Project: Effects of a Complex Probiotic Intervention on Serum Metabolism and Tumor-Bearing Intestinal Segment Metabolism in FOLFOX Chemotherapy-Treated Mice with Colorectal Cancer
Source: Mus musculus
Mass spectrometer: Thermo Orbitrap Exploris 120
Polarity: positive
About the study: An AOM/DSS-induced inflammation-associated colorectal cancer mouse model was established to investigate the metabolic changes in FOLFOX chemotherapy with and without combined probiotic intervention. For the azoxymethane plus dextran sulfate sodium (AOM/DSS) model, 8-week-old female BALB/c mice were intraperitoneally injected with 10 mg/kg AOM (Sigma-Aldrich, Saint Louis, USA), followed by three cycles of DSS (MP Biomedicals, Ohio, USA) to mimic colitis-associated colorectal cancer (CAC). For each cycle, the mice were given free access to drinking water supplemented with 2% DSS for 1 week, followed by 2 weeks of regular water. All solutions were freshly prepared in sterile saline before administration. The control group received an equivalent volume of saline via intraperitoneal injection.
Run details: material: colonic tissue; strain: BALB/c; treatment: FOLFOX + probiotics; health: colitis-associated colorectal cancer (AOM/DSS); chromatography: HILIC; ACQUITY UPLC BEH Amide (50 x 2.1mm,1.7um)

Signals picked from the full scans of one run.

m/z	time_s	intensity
301.187	271	6.7e4
201.964	271	2.9e5
302.164	271	1.8e5
241.986	271	9.0e4
207.972	271	8.8e4
343.934	271	6.8e4
164.008	272	8.2e5
185.990	272	4.6e5
283.045	272	2.5e5
305.027	272	2.1e5
305.949	272	1.9e5
179.982	272	1.5e5
327.009	272	1.4e5
321.923	272	1.3e5
283.957	272	9.4e4
299.932	272	7.6e4
283.967	273	2.0e5
605.310	273	1.7e5
220.004	273	1.4e5
321.952	273	1.1e5
400.148	273	9.5e4
182.081	273	8.2e4
299.941	273	8.1e4
347.948	273	6.9e4
410.725	273	6.8e4
464.082	273	2.5e5
556.138	273	1.8e5
184.046	273	1.1e5
150.058	274	1.7e5
307.083	274	1.2e5
208.652	274	7.2e4
669.079	275	1.3e5
657.124	275	1.1e5
143.081	275	1.0e5
509.942	275	1.0e5
754.179	275	6.4e4
247.094	276	1.1e6
635.142	276	6.4e5
223.075	276	9.8e4
350.067	276	4.6e5
